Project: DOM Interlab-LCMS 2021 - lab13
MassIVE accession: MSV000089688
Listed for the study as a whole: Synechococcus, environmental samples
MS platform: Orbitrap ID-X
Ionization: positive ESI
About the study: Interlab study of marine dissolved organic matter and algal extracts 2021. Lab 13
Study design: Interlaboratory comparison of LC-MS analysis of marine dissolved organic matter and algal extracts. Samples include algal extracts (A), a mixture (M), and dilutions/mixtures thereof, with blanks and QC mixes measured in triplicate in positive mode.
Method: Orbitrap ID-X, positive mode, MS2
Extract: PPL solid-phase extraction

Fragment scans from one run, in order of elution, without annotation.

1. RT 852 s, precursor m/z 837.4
mz[93.4] = 78
mz[155.6] = 69
mz[173.5] = 305
mz[173.6] = 124
mz[184.4] = 64
mz[239.5] = 66
mz[313.6] = 1000
mz[314.6] = 385
mz[329.4] = 124
mz[339.6] = 519
mz[340.6] = 156
mz[384.0] = 65
mz[489.5] = 70
mz[539.8] = 120
mz[565.9] = 96
mz[578.1] = 386
mz[579.1] = 446
mz[583.8] = 947

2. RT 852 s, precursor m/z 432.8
mz[81.2] = 49
mz[87.1] = 164
mz[89.1] = 82
mz[89.1] = 95
mz[95.2] = 346
mz[109.2] = 87
mz[135.3] = 59
mz[149.2] = 56
mz[155.3] = 88
mz[155.3] = 99
mz[173.5] = 440
mz[183.3] = 65
mz[185.3] = 1000
mz[186.3] = 81
mz[269.2] = 50
mz[391.7] = 101
mz[401.7] = 50
mz[415.8] = 66

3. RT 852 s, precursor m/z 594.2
mz[173.5] = 145
mz[309.6] = 343
mz[310.6] = 1000
mz[311.6] = 231
mz[327.7] = 353
mz[328.7] = 80
mz[594.2] = 412

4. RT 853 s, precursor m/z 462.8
mz[171.3] = 45
mz[173.5] = 48
mz[245.4] = 54
mz[257.4] = 105
mz[271.5] = 1000
mz[272.5] = 130
mz[301.5] = 219
mz[327.6] = 112

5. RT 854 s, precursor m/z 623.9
mz[173.5] = 53
mz[459.7] = 33
mz[503.7] = 47
mz[535.8] = 40
mz[545.8] = 835
mz[546.8] = 333
mz[564.8] = 56
mz[565.8] = 34
mz[573.8] = 224
mz[574.8] = 97
mz[591.8] = 48
mz[605.9] = 515
mz[606.9] = 213
mz[623.9] = 1000

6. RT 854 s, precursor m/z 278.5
mz[151.2] = 218
mz[166.3] = 610
mz[173.5] = 108
mz[173.5] = 53
mz[201.2] = 386
mz[219.3] = 1000
mz[278.5] = 66
mz[278.5] = 535

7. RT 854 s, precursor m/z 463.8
mz[95.2] = 30
mz[109.2] = 56
mz[121.2] = 27
mz[127.0] = 23
mz[127.2] = 40
mz[135.3] = 33
mz[173.5] = 42
mz[239.4] = 35
mz[257.4] = 69
mz[258.4] = 60
mz[271.5] = 69
mz[272.5] = 105
mz[423.8] = 27
mz[445.8] = 25
mz[448.7] = 25
mz[463.8] = 53
mz[463.8] = 1000
mz[463.8] = 37

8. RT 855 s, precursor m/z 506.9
mz[73.1] = 112
mz[83.2] = 116
mz[89.1] = 200
mz[97.2] = 153
mz[109.2] = 135
mz[133.2] = 118
mz[168.6] = 109
mz[173.3] = 159
mz[173.5] = 547
mz[229.4] = 671
mz[243.4] = 334
mz[299.5] = 1000
mz[300.5] = 161
mz[303.5] = 182
mz[335.5] = 110
mz[341.6] = 184
mz[506.9] = 198
mz[506.9] = 270

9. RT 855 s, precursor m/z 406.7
mz[71.2] = 65
mz[89.1] = 149
mz[95.2] = 68
mz[123.2] = 73
mz[133.2] = 59
mz[143.2] = 108
mz[157.3] = 493
mz[171.3] = 1000
mz[173.5] = 633
mz[195.3] = 65
mz[199.4] = 63
mz[241.5] = 67
mz[312.0] = 55
mz[319.6] = 63
mz[347.6] = 94
mz[360.7] = 265
mz[375.7] = 163
mz[406.7] = 510

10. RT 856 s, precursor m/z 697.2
mz[89.1] = 70
mz[95.2] = 45
mz[117.6] = 42
mz[133.2] = 72
mz[173.5] = 207
mz[173.5] = 143
mz[242.8] = 43
mz[309.6] = 1000
mz[310.6] = 193
mz[311.6] = 99
mz[425.7] = 45
mz[550.0] = 40
mz[680.2] = 79
mz[697.1] = 42
mz[697.2] = 82
mz[697.3] = 53

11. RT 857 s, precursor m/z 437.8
mz[89.1] = 439
mz[130.2] = 41
mz[133.2] = 400
mz[173.5] = 48
mz[177.3] = 73
mz[195.3] = 43
mz[239.4] = 1000
mz[421.8] = 71
mz[437.8] = 825

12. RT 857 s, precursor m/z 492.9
mz[69.1] = 43
mz[89.1] = 47
mz[95.2] = 51
mz[109.2] = 66
mz[111.2] = 51
mz[169.3] = 100
mz[171.3] = 71
mz[173.5] = 196
mz[201.3] = 1000
mz[202.3] = 101
mz[275.4] = 164
mz[492.9] = 114

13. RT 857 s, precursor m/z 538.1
mz[281.6] = 322
mz[282.6] = 1000
mz[283.6] = 209
mz[299.6] = 316
mz[300.6] = 86
mz[538.1] = 272

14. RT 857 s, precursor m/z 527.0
mz[89.1] = 752
mz[133.2] = 632
mz[173.5] = 88
mz[177.3] = 183
mz[327.5] = 1000
mz[328.5] = 205
mz[509.9] = 56
mz[527.0] = 151

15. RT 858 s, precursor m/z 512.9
mz[89.1] = 833
mz[133.2] = 749
mz[134.2] = 48
mz[177.3] = 215
mz[283.5] = 95
mz[327.5] = 1000
mz[328.5] = 202
mz[495.9] = 83
mz[496.9] = 54
mz[512.9] = 135

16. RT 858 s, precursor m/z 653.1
mz[89.1] = 58
mz[133.2] = 50
mz[173.5] = 165
mz[305.6] = 42
mz[309.6] = 1000
mz[310.6] = 208
mz[562.1] = 41
mz[566.8] = 72
mz[618.0] = 50
mz[636.1] = 104
mz[653.1] = 96

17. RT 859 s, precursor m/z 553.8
mz[81.2] = 64
mz[83.2] = 69
mz[84.9] = 60
mz[89.1] = 129
mz[95.2] = 60
mz[123.2] = 74
mz[133.2] = 77
mz[173.5] = 92
mz[173.5] = 311
mz[199.7] = 64
mz[221.6] = 55
mz[228.1] = 66
mz[284.4] = 59
mz[327.5] = 73
mz[490.3] = 57
mz[553.8] = 1000
mz[553.9] = 689
mz[554.0] = 70

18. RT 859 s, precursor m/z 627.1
mz[89.1] = 76
mz[133.2] = 45
mz[173.5] = 166
mz[283.5] = 1000
mz[284.5] = 182
mz[610.1] = 86
mz[611.1] = 45
mz[627.1] = 54

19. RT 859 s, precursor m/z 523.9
mz[89.1] = 66
mz[95.2] = 63
mz[109.2] = 69
mz[133.2] = 55
mz[157.2] = 56
mz[173.5] = 130
mz[173.5] = 199
mz[267.5] = 89
mz[268.5] = 324
mz[281.6] = 51
mz[282.6] = 261
mz[285.6] = 74
mz[506.4] = 52
mz[523.8] = 77
mz[523.9] = 1000
mz[523.9] = 82
mz[524.0] = 167
mz[524.1] = 174

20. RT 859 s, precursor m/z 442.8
mz[69.1] = 275
mz[83.2] = 207
mz[95.2] = 411
mz[109.2] = 386
mz[111.2] = 190
mz[123.2] = 664
mz[146.9] = 239
mz[155.3] = 268
mz[173.5] = 197
mz[188.3] = 1000
mz[196.3] = 188
mz[205.3] = 803
mz[347.7] = 187
mz[357.7] = 252
mz[361.7] = 177
mz[375.7] = 792
mz[393.7] = 444
mz[411.8] = 197

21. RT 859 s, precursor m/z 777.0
mz[114.2] = 388
mz[173.5] = 497
mz[223.3] = 425
mz[285.3] = 487
mz[299.4] = 897
mz[300.4] = 367
mz[301.4] = 494
mz[355.4] = 1000
mz[356.4] = 579
mz[357.4] = 875
mz[359.4] = 394
mz[360.4] = 372
mz[361.4] = 450
mz[371.5] = 524
mz[372.5] = 496
mz[373.5] = 536
mz[430.5] = 308
mz[431.5] = 413

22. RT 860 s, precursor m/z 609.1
mz[89.1] = 56
mz[109.2] = 47
mz[173.5] = 118
mz[280.5] = 85
mz[309.6] = 1000
mz[310.6] = 233
mz[310.6] = 77
mz[327.7] = 58
mz[564.1] = 200
mz[592.0] = 66
mz[609.0] = 47

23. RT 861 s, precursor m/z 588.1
mz[81.2] = 18
mz[89.1] = 19
mz[97.2] = 17
mz[102.3] = 15
mz[109.4] = 15
mz[173.5] = 27
mz[173.5] = 176
mz[187.3] = 15
mz[233.6] = 15
mz[244.6] = 15
mz[283.5] = 40
mz[313.6] = 22
mz[337.4] = 17
mz[380.8] = 15
mz[425.7] = 19
mz[537.5] = 15
mz[588.0] = 54
mz[588.1] = 1000

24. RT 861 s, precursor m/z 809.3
mz[95.2] = 114
mz[109.2] = 102
mz[173.5] = 1000
mz[186.2] = 91
mz[217.4] = 126
mz[235.4] = 173
mz[289.5] = 115
mz[309.5] = 357
mz[313.6] = 908
mz[314.6] = 256
mz[370.9] = 90
mz[409.1] = 84
mz[429.6] = 99
mz[504.9] = 104
mz[548.0] = 236
mz[549.0] = 207
mz[580.9] = 105
mz[809.3] = 465

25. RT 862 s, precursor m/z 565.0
mz[173.5] = 46
mz[201.3] = 43
mz[281.6] = 418
mz[282.6] = 926
mz[299.6] = 345
mz[309.6] = 549
mz[309.6] = 425
mz[310.6] = 126
mz[310.6] = 1000
mz[327.7] = 425
mz[565.0] = 136
mz[565.0] = 55

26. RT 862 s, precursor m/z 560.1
mz[81.2] = 17
mz[95.2] = 17
mz[109.2] = 13
mz[121.2] = 15
mz[173.5] = 136
mz[173.5] = 31
mz[224.6] = 13
mz[227.4] = 16
mz[255.5] = 20
mz[269.5] = 18
mz[278.6] = 13
mz[309.6] = 15
mz[355.6] = 24
mz[519.8] = 53
mz[545.3] = 14
mz[559.9] = 30
mz[560.0] = 21
mz[560.1] = 1000

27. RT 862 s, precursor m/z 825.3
mz[95.2] = 128
mz[173.5] = 851
mz[173.6] = 432
mz[194.5] = 135
mz[260.9] = 124
mz[313.6] = 766
mz[314.6] = 204
mz[325.6] = 321
mz[326.6] = 151
mz[424.8] = 129
mz[432.2] = 132
mz[446.1] = 165
mz[564.0] = 875
mz[565.0] = 1000
mz[606.1] = 133
mz[713.1] = 170
mz[772.9] = 147
mz[825.3] = 795

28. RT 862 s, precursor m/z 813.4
mz[95.2] = 47
mz[173.5] = 107
mz[173.5] = 43
mz[239.5] = 98
mz[313.6] = 1000
mz[314.6] = 273
mz[465.7] = 41
mz[539.8] = 148
mz[540.8] = 42
mz[552.1] = 370
mz[553.1] = 271
mz[588.0] = 54

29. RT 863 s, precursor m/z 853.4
mz[95.2] = 104
mz[109.2] = 72
mz[153.3] = 44
mz[169.3] = 67
mz[173.5] = 539
mz[239.5] = 51
mz[279.5] = 166
mz[280.5] = 58
mz[313.6] = 46
mz[313.6] = 708
mz[314.6] = 275
mz[353.6] = 317
mz[354.6] = 144
mz[540.8] = 59
mz[583.8] = 139
mz[592.1] = 770
mz[593.1] = 1000
mz[716.4] = 46

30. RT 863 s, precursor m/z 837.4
mz[95.2] = 65
mz[109.2] = 55
mz[121.2] = 47
mz[173.5] = 78
mz[239.5] = 67
mz[245.5] = 89
mz[263.5] = 106
mz[313.6] = 63
mz[313.6] = 1000
mz[314.6] = 312
mz[337.6] = 327
mz[338.6] = 153
mz[539.8] = 113
mz[540.8] = 112
mz[563.8] = 76
mz[564.9] = 56
mz[576.1] = 343
mz[577.1] = 286

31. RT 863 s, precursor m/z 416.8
mz[107.2] = 115
mz[133.2] = 139
mz[147.2] = 149
mz[163.3] = 63
mz[173.5] = 55
mz[210.4] = 1000
mz[211.4] = 107
mz[219.4] = 156
mz[269.5] = 54
mz[287.5] = 770
mz[288.5] = 116
mz[304.5] = 812
mz[305.5] = 120
mz[360.6] = 394
mz[361.7] = 72
mz[416.8] = 157

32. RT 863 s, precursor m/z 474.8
mz[95.2] = 89
mz[125.2] = 53
mz[173.5] = 171
mz[173.5] = 75
mz[185.3] = 454
mz[197.5] = 47
mz[229.4] = 234
mz[230.4] = 53
mz[241.5] = 73
mz[257.4] = 90
mz[259.4] = 158
mz[283.5] = 390
mz[291.5] = 66
mz[309.6] = 1000
mz[310.6] = 167
mz[316.0] = 50
mz[341.6] = 158

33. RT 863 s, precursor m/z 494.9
mz[135.2] = 56
mz[173.5] = 49
mz[283.5] = 1000
mz[284.5] = 216
mz[495.1] = 44

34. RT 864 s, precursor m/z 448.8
mz[69.1] = 61
mz[111.2] = 83
mz[125.2] = 77
mz[143.2] = 84
mz[169.3] = 87
mz[173.5] = 48
mz[173.5] = 124
mz[175.3] = 57
mz[201.3] = 1000
mz[202.3] = 59
mz[231.4] = 295
mz[407.7] = 50
mz[431.8] = 61

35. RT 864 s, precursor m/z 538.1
mz[163.2] = 60
mz[264.5] = 178
mz[281.6] = 258
mz[282.6] = 844
mz[282.6] = 313
mz[283.5] = 594
mz[283.6] = 1000
mz[284.5] = 145
mz[284.6] = 95
mz[299.6] = 261
mz[300.6] = 368
mz[301.6] = 45
mz[341.6] = 92

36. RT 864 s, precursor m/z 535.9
mz[89.1] = 58
mz[90.8] = 39
mz[95.2] = 39
mz[123.0] = 37
mz[173.5] = 37
mz[173.5] = 222
mz[173.6] = 39
mz[225.3] = 129
mz[258.3] = 42
mz[262.8] = 44
mz[266.3] = 37
mz[280.5] = 62
mz[311.6] = 39
mz[378.0] = 37
mz[378.2] = 38
mz[452.7] = 41
mz[535.9] = 1000
mz[535.9] = 124

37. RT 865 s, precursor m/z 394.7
mz[89.1] = 534
mz[107.2] = 42
mz[130.2] = 58
mz[133.2] = 291
mz[151.2] = 62
mz[173.5] = 63
mz[177.3] = 61
mz[195.3] = 1000
mz[196.3] = 80
mz[377.7] = 41

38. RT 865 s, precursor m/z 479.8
mz[71.2] = 21
mz[83.2] = 22
mz[84.0] = 23
mz[89.1] = 57
mz[90.4] = 21
mz[95.2] = 23
mz[97.2] = 30
mz[98.6] = 22
mz[109.2] = 33
mz[123.2] = 31
mz[133.2] = 35
mz[139.0] = 27
mz[173.5] = 158
mz[177.0] = 21
mz[239.4] = 32
mz[283.5] = 25
mz[479.8] = 1000
mz[479.8] = 171

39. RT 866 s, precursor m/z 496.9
mz[89.1] = 711
mz[130.2] = 65
mz[133.2] = 608
mz[173.5] = 112
mz[177.3] = 161
mz[195.3] = 49
mz[239.4] = 55
mz[283.5] = 1000
mz[284.5] = 149
mz[479.9] = 41
mz[496.9] = 72

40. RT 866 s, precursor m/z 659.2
mz[87.1] = 78
mz[89.1] = 1000
mz[121.2] = 61
mz[131.2] = 51
mz[133.2] = 851
mz[153.2] = 52
mz[168.4] = 52
mz[173.5] = 132
mz[173.5] = 262
mz[175.3] = 53
mz[177.3] = 383
mz[217.6] = 50
mz[221.4] = 51
mz[232.1] = 49
mz[459.7] = 776
mz[460.7] = 213
mz[521.4] = 48
mz[659.2] = 531

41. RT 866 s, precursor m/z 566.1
mz[173.5] = 104
mz[173.5] = 540
mz[233.9] = 70
mz[281.6] = 288
mz[282.6] = 788
mz[282.6] = 311
mz[283.6] = 955
mz[299.6] = 318
mz[300.6] = 312
mz[300.9] = 76
mz[309.6] = 306
mz[310.6] = 892
mz[310.6] = 408
mz[311.6] = 1000
mz[312.6] = 141
mz[327.7] = 175
mz[328.7] = 425
mz[502.5] = 83

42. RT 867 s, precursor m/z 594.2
mz[173.5] = 51
mz[173.5] = 189
mz[173.5] = 147
mz[309.6] = 384
mz[310.6] = 1000
mz[311.6] = 209
mz[327.7] = 333
mz[328.7] = 53
mz[338.7] = 59
mz[594.2] = 422

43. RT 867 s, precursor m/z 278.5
mz[151.2] = 201
mz[166.3] = 389
mz[173.5] = 45
mz[173.5] = 108
mz[201.2] = 52
mz[219.3] = 1000
mz[278.5] = 453

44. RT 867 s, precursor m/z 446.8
mz[67.1] = 86
mz[71.2] = 64
mz[85.2] = 63
mz[95.2] = 66
mz[109.2] = 259
mz[114.5] = 63
mz[123.0] = 64
mz[123.2] = 109
mz[173.5] = 163
mz[173.5] = 122
mz[195.4] = 63
mz[199.3] = 1000
mz[211.4] = 81
mz[255.5] = 95
mz[360.7] = 116
mz[361.7] = 72
mz[406.7] = 125
mz[446.8] = 65

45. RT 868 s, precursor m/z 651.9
mz[173.5] = 208
mz[309.6] = 71
mz[323.6] = 141
mz[491.7] = 179
mz[492.7] = 61
mz[505.8] = 67
mz[564.8] = 1000
mz[565.8] = 411
mz[577.8] = 60
mz[591.8] = 82
mz[651.9] = 962

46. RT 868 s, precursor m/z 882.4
mz[95.2] = 50
mz[106.7] = 52
mz[123.0] = 64
mz[151.7] = 59
mz[173.5] = 1000
mz[230.3] = 68
mz[242.6] = 80
mz[301.5] = 81
mz[313.6] = 95
mz[426.0] = 80
mz[497.6] = 85
mz[567.6] = 99
mz[568.1] = 87
mz[583.8] = 277
mz[625.9] = 112
mz[811.3] = 79
mz[813.6] = 83
mz[882.4] = 554

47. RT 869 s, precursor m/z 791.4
mz[89.1] = 115
mz[102.0] = 56
mz[103.5] = 58
mz[113.0] = 56
mz[121.5] = 68
mz[126.6] = 78
mz[128.2] = 63
mz[133.2] = 185
mz[149.2] = 77
mz[173.5] = 1000
mz[177.0] = 78
mz[177.3] = 83
mz[206.9] = 97
mz[230.7] = 85
mz[428.2] = 93
mz[537.3] = 106
mz[591.9] = 172
mz[592.9] = 108

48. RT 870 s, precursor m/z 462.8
mz[97.2] = 42
mz[125.2] = 60
mz[173.5] = 58
mz[173.5] = 77
mz[203.3] = 45
mz[215.3] = 56
mz[229.4] = 1000
mz[230.4] = 97
mz[259.4] = 173
mz[297.6] = 68

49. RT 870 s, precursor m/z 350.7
mz[71.2] = 111
mz[74.2] = 57
mz[85.2] = 49
mz[89.1] = 822
mz[96.5] = 48
mz[107.2] = 56
mz[131.1] = 49
mz[133.2] = 121
mz[139.5] = 55
mz[151.2] = 1000
mz[173.5] = 112
mz[173.5] = 96
mz[178.5] = 54
mz[279.5] = 47
mz[328.9] = 53

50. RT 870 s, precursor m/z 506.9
mz[83.2] = 43
mz[173.5] = 103
mz[201.3] = 66
mz[215.3] = 1000
mz[216.3] = 103
mz[289.5] = 172
mz[290.5] = 42
mz[291.5] = 88

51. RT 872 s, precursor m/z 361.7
mz[69.1] = 43
mz[71.2] = 1000
mz[85.2] = 669
mz[86.2] = 48
mz[89.1] = 47
mz[97.2] = 43
mz[99.2] = 40
mz[117.2] = 71
mz[173.5] = 170

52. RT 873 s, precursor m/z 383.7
mz[69.1] = 28
mz[86.2] = 34
mz[99.2] = 110
mz[100.2] = 82
mz[101.4] = 28
mz[109.2] = 38
mz[110.7] = 29
mz[133.2] = 35
mz[173.5] = 126
mz[215.3] = 52
mz[285.2] = 29
mz[321.6] = 31
mz[324.6] = 45
mz[338.7] = 250
mz[343.5] = 254
mz[355.7] = 34
mz[383.7] = 1000
mz[383.7] = 58

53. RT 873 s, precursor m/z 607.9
mz[129.5] = 14
mz[133.2] = 19
mz[144.8] = 16
mz[173.5] = 118
mz[309.6] = 28
mz[340.5] = 14
mz[433.7] = 16
mz[460.7] = 17
mz[461.7] = 27
mz[517.5] = 15
mz[520.9] = 15
mz[547.8] = 260
mz[548.8] = 128
mz[575.8] = 17
mz[607.8] = 28
mz[607.9] = 1000
mz[608.0] = 14
mz[608.0] = 27

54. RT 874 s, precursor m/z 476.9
mz[163.3] = 55
mz[259.4] = 64
mz[271.5] = 73
mz[285.5] = 1000
mz[286.5] = 143
mz[315.5] = 234
mz[316.5] = 41
mz[341.6] = 140

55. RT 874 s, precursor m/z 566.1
mz[173.5] = 64
mz[173.5] = 66
mz[241.5] = 49
mz[281.6] = 330
mz[282.6] = 1000
mz[283.6] = 166
mz[299.6] = 345
mz[300.6] = 57
mz[309.6] = 379
mz[310.6] = 981
mz[311.6] = 215
mz[327.7] = 356
mz[328.7] = 62
mz[565.9] = 42
mz[566.1] = 683

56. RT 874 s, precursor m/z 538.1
mz[87.1] = 57
mz[173.5] = 60
mz[173.5] = 93
mz[281.6] = 302
mz[282.6] = 873
mz[282.6] = 360
mz[283.6] = 1000
mz[284.6] = 145
mz[299.6] = 297
mz[300.6] = 351

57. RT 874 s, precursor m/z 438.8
mz[87.1] = 79
mz[89.1] = 710
mz[90.2] = 156
mz[133.2] = 570
mz[134.2] = 161
mz[135.3] = 70
mz[146.9] = 69
mz[173.5] = 90
mz[195.3] = 81
mz[239.4] = 1000
mz[240.4] = 614
mz[249.4] = 312
mz[281.5] = 121
mz[357.5] = 183
mz[358.5] = 76
mz[375.7] = 103
mz[407.8] = 78
mz[423.8] = 99

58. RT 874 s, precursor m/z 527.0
mz[89.1] = 698
mz[130.2] = 77
mz[133.2] = 707
mz[134.2] = 54
mz[173.5] = 134
mz[177.3] = 172
mz[283.5] = 44
mz[327.5] = 1000
mz[328.5] = 241
mz[509.9] = 62
mz[527.0] = 137

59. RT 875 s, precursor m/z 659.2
mz[87.1] = 53
mz[89.1] = 1000
mz[109.2] = 46
mz[116.4] = 43
mz[121.2] = 45
mz[122.3] = 44
mz[130.2] = 53
mz[133.2] = 850
mz[173.5] = 445
mz[177.3] = 263
mz[221.4] = 72
mz[415.7] = 43
mz[459.7] = 704
mz[460.7] = 170
mz[614.1] = 56
mz[642.1] = 52
mz[659.2] = 367

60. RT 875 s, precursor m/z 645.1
mz[87.1] = 93
mz[89.1] = 1000
mz[130.2] = 93
mz[133.2] = 938
mz[134.2] = 65
mz[146.8] = 75
mz[146.9] = 92
mz[146.9] = 66
mz[173.5] = 123
mz[176.1] = 70
mz[177.3] = 327
mz[181.6] = 65
mz[221.4] = 82
mz[239.0] = 71
mz[459.7] = 729
mz[460.7] = 191
mz[628.1] = 153
mz[645.1] = 532

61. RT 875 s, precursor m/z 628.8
mz[91.1] = 69
mz[114.2] = 246
mz[223.3] = 400
mz[225.3] = 120
mz[264.4] = 57
mz[285.3] = 294
mz[286.3] = 59
mz[297.4] = 94
mz[299.4] = 312
mz[300.4] = 71
mz[322.4] = 64
mz[355.4] = 1000
mz[356.4] = 317
mz[359.4] = 184
mz[371.5] = 667
mz[372.5] = 198
mz[429.5] = 125
mz[445.6] = 109

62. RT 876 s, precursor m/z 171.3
mz[51.1] = 48
mz[55.1] = 249
mz[61.4] = 46
mz[63.0] = 98
mz[65.3] = 51
mz[67.0] = 48
mz[70.1] = 44
mz[70.7] = 43
mz[72.1] = 779
mz[83.2] = 189
mz[84.5] = 43
mz[89.2] = 538
mz[130.3] = 130
mz[146.8] = 59
mz[146.9] = 44
mz[146.9] = 48
mz[171.3] = 1000

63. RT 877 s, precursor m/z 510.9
mz[71.2] = 184
mz[83.2] = 84
mz[85.2] = 196
mz[89.1] = 898
mz[95.2] = 100
mz[109.2] = 98
mz[111.2] = 76
mz[130.2] = 117
mz[133.2] = 695
mz[173.5] = 291
mz[173.5] = 128
mz[177.3] = 209
mz[283.5] = 377
mz[283.6] = 106
mz[493.9] = 1000
mz[494.9] = 490
mz[510.9] = 230
mz[511.0] = 125

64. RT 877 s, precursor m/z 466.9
mz[71.2] = 203
mz[85.2] = 139
mz[87.1] = 49
mz[89.1] = 1000
mz[95.2] = 66
mz[97.2] = 55
mz[133.2] = 710
mz[151.2] = 72
mz[173.5] = 176
mz[173.5] = 98
mz[177.3] = 131
mz[239.4] = 480
mz[240.4] = 57
mz[299.6] = 57
mz[343.7] = 58
mz[385.6] = 79
mz[449.8] = 764
mz[450.8] = 198

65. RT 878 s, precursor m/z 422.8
mz[71.2] = 208
mz[85.2] = 122
mz[89.1] = 976
mz[107.2] = 81
mz[109.2] = 91
mz[133.2] = 390
mz[146.8] = 65
mz[151.2] = 102
mz[173.5] = 98
mz[177.3] = 102
mz[195.3] = 1000
mz[211.4] = 107
mz[376.7] = 255
mz[377.7] = 76
mz[404.7] = 131
mz[405.8] = 744
mz[406.8] = 145
mz[422.7] = 146

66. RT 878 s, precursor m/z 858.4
mz[103.5] = 51
mz[119.6] = 65
mz[121.9] = 55
mz[133.6] = 75
mz[146.1] = 72
mz[154.1] = 73
mz[173.5] = 152
mz[173.5] = 1000
mz[195.8] = 89
mz[219.1] = 85
mz[262.5] = 85
mz[319.5] = 165
mz[341.7] = 91
mz[599.2] = 94
mz[632.1] = 685
mz[633.1] = 630
mz[685.0] = 89
mz[708.7] = 91

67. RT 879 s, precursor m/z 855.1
mz[173.5] = 126
mz[173.5] = 591
mz[173.6] = 131
mz[279.5] = 109
mz[313.6] = 1000
mz[314.6] = 275
mz[331.6] = 96
mz[337.6] = 306
mz[353.6] = 97
mz[355.4] = 268
mz[359.4] = 96
mz[539.8] = 151
mz[563.9] = 96
mz[576.1] = 244
mz[592.1] = 197
mz[593.1] = 111
mz[594.1] = 275
mz[855.3] = 348

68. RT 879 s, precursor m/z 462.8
mz[83.2] = 47
mz[173.5] = 105
mz[189.3] = 51
mz[215.3] = 1000
mz[216.3] = 104
mz[245.4] = 233
mz[297.6] = 41

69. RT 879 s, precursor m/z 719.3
mz[173.5] = 138
mz[244.5] = 119
mz[266.5] = 163
mz[284.6] = 194
mz[493.0] = 60
mz[511.0] = 1000
mz[512.0] = 486
mz[529.0] = 546
mz[530.0] = 273

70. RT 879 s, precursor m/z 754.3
mz[123.4] = 28
mz[132.8] = 28
mz[152.1] = 45
mz[157.2] = 31
mz[157.2] = 34
mz[173.5] = 443
mz[175.1] = 33
mz[192.4] = 32
mz[245.4] = 36
mz[280.5] = 35
mz[344.1] = 37
mz[376.1] = 36
mz[456.3] = 39
mz[497.8] = 226
mz[498.8] = 55
mz[565.6] = 37
mz[617.8] = 39
mz[754.3] = 1000

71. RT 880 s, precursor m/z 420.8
mz[89.1] = 77
mz[143.2] = 64
mz[157.3] = 43
mz[171.3] = 242
mz[172.3] = 45
mz[173.5] = 357
mz[185.3] = 1000
mz[186.3] = 95
mz[239.4] = 53
mz[361.7] = 48

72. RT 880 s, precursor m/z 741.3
mz[95.2] = 32
mz[101.1] = 28
mz[101.5] = 28
mz[129.6] = 27
mz[155.4] = 25
mz[173.5] = 322
mz[247.7] = 24
mz[272.5] = 28
mz[467.8] = 52
mz[565.4] = 31
mz[615.5] = 29
mz[618.4] = 30
mz[674.4] = 30
mz[741.3] = 1000

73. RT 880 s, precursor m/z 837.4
mz[95.2] = 132
mz[173.5] = 277
mz[173.5] = 142
mz[196.6] = 53
mz[245.5] = 107
mz[263.5] = 83
mz[283.6] = 55
mz[313.6] = 1000
mz[314.6] = 260
mz[337.6] = 366
mz[338.6] = 101
mz[483.6] = 52
mz[539.8] = 153
mz[540.8] = 63
mz[563.9] = 59
mz[576.1] = 282
mz[577.1] = 293
mz[587.0] = 53

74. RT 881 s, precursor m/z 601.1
mz[87.1] = 116
mz[89.1] = 991
mz[95.2] = 68
mz[133.2] = 1000
mz[134.2] = 70
mz[135.3] = 60
mz[173.5] = 108
mz[173.5] = 224
mz[177.3] = 264
mz[222.0] = 53
mz[309.6] = 55
mz[371.6] = 81
mz[415.7] = 748
mz[416.7] = 172
mz[560.1] = 219
mz[561.1] = 54
mz[584.0] = 98
mz[601.1] = 386
